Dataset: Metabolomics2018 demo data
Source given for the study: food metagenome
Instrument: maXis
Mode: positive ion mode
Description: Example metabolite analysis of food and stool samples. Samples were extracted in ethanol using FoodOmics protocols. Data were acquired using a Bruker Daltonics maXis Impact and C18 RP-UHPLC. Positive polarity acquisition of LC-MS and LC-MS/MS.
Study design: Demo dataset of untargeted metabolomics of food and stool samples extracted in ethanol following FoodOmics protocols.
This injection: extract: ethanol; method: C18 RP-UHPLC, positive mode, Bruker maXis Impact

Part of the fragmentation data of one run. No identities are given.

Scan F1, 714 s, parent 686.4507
200.1200;0.02|417.2484;0.02|423.2615;0.03|475.2877;0.05|481.3074;0.03|510.3289;0.02|533.3223;0.03|670.7847;0.05|671.1151;0.06|671.4534;0.03|683.4432;0.04|686.4500;1.00

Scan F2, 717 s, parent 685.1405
409.2846;0.28|452.2878;0.31|452.7801;0.30|510.8303;0.31|559.5123;0.29|670.7774;1.00|671.1190;0.49|671.4483;0.53|679.4510;0.37|683.4392;0.35

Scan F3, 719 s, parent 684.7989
115.0766;0.51|186.1212;0.53|380.2440;0.49|423.2626;0.48|438.8067;0.47|452.2845;0.59|510.3231;0.61|533.3278;0.46|559.5192;0.97|591.3689;0.52|670.7924;1.00|671.1227;0.79|671.4510;0.65|671.7890;0.69

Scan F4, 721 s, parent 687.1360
389.2532;0.02|423.2658;0.02|438.7935;0.02|467.3085;0.02|496.3312;0.02|670.7710;0.04|684.6024;0.02|685.4410;0.14|687.1343;1.00

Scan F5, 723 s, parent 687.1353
175.1342;0.02|342.2207;0.02|438.2879;0.03|467.3121;0.03|563.3799;0.01|621.4162;0.02|649.4135;0.01|684.6036;0.02|685.4360;0.10|687.1326;1.00

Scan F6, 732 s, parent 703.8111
417.2420;0.56|452.7864;0.53|475.2915;0.46|533.3428;0.58|539.3399;0.47|690.1355;0.72|690.4606;0.87|690.8007;1.00|691.1352;0.56

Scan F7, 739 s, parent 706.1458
438.8076;0.03|447.2909;0.03|467.3018;0.04|467.8089;0.03|679.4592;0.03|690.1251;0.03|690.4695;0.05|706.1476;1.00

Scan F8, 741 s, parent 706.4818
117.0912;0.03|409.2636;0.02|467.3068;0.03|525.3463;0.02|641.4310;0.02|690.4742;0.03|706.4849;1.00

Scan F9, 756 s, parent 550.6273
550.6280;1.00

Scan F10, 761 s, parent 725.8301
448.2627;0.04|496.3324;0.04|685.4330;0.12|725.8310;1.00

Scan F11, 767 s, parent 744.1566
728.8182;0.09|729.1551;0.14|729.5008;0.07|742.0895;0.10|742.4954;0.08|744.1559;1.00
